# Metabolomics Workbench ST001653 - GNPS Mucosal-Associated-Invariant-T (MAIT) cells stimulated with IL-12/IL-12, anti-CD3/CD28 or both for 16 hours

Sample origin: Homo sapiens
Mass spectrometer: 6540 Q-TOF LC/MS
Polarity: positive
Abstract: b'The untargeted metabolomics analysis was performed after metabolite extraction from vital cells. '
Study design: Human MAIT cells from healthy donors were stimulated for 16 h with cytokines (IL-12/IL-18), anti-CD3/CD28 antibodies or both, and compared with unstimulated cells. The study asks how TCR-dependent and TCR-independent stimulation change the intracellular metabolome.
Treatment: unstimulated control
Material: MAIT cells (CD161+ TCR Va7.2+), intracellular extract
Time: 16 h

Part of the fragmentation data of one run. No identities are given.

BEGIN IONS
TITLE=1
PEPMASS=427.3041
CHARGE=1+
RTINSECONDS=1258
82.0040 3
93.0299 3
127.0774 5
131.0701 7
167.1031 5
177.0858 2
189.0148 5
243.0826 4
269.2229 2
301.1381 2
311.2788 4
317.1268 3
337.3105 4
371.2137 5
371.2363 3
395.2877 10
396.2946 2
427.3041 100
END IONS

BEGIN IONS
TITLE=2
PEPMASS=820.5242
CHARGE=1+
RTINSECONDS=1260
86.0972 4
162.9560 16
177.1089 3
226.9502 3
309.1901 3
365.8874 4
424.8915 5
701.7601 5
751.4914 5
754.5351 44
755.5359 33
761.4562 12
762.4578 9
764.4529 6
798.7520 8
803.5715 4
804.5414 4
820.5224 100
END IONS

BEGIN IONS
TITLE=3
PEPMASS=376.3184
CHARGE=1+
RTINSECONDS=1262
63.0473 1
89.0601 8
105.0684 5
129.0132 2
133.0857 11
162.0972 3
197.1109 1
241.0394 4
246.2240 1
255.2302 5
331.2729 1
332.2932 12
332.3431 1
336.0255 2
376.3177 100
END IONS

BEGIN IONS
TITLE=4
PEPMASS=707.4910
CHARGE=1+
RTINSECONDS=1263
98.0863 2
271.0292 2
277.1051 2
334.2455 2
421.2555 1
435.1733 2
485.2961 2
505.8456 1
506.8247 4
519.3702 2
631.4155 1
636.4626 2
641.4037 1
663.3982 1
679.1166 2
679.4523 2
695.1683 2
707.4905 100
END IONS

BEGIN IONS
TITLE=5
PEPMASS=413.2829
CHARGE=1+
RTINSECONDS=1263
95.0850 7
167.9251 1
172.1079 4
189.0126 3
234.1429 2
261.1287 2
273.0266 4
301.1402 3
301.2011 2
301.9887 2
340.2505 2
357.1424 3
367.1927 4
376.3181 4
377.3891 1
413.2855 100
END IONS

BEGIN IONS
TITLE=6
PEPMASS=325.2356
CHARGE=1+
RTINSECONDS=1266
69.0699 99
77.0054 31
85.1026 36
91.0530 41
102.0890 19
124.8974 17
150.8240 21
176.0708 100
186.9052 17
211.0827 39
229.0052 18
241.0986 16
282.9120 30
293.1679 13
295.0444 14
307.1761 71
317.9881 17
325.2342 30
END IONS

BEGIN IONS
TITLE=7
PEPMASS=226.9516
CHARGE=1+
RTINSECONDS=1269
75.8805 4
90.9772 100
91.0260 2
97.1025 2
170.0765 13
170.1096 2
175.0593 1
215.2556 1
END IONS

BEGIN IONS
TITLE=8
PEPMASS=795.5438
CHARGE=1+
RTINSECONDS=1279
199.1708 2
226.9500 3
241.1431 2
327.9176 2
335.1661 2
393.3069 2
445.2038 2
446.2466 5
495.2680 3
517.2686 2
538.3494 2
551.5464 2
569.3676 2
625.3672 4
639.4032 2
735.1011 4
751.0173 3
795.5425 100
END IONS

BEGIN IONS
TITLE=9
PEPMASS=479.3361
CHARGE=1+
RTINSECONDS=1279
62.0582 4
155.0147 2
177.1099 5
227.2002 3
251.1444 2
267.1184 3
296.9780 7
298.2227 4
301.8905 3
315.1536 4
341.3059 4
347.2956 3
365.2267 2
407.3124 2
431.8619 3
441.2928 6
470.2544 3
479.3334 100
END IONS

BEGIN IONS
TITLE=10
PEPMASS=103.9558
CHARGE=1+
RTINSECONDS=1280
60.0811 100
62.9273 29
63.9288 35
77.0366 59
77.0867 3
END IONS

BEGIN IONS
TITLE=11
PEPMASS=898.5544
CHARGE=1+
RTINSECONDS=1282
146.9791 6
424.8951 5
492.8906 11
644.3552 7
647.4924 5
762.8129 7
765.0616 6
771.4915 22
804.5490 6
830.5654 100
831.5704 75
832.5701 14
832.9343 7
833.0432 9
833.2763 5
865.5546 8
877.5158 5
898.5505 24
END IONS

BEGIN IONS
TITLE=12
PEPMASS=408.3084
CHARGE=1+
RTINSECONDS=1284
81.0185 100
94.0268 42
95.0357 7
108.0418 6
122.0580 8
136.0727 7
137.0829 4
150.0883 13
164.1051 10
165.1104 4
178.1204 8
192.1366 4
206.1515 4
221.1747 13
250.1776 41
251.1817 6
266.1723 15
362.3023 6
END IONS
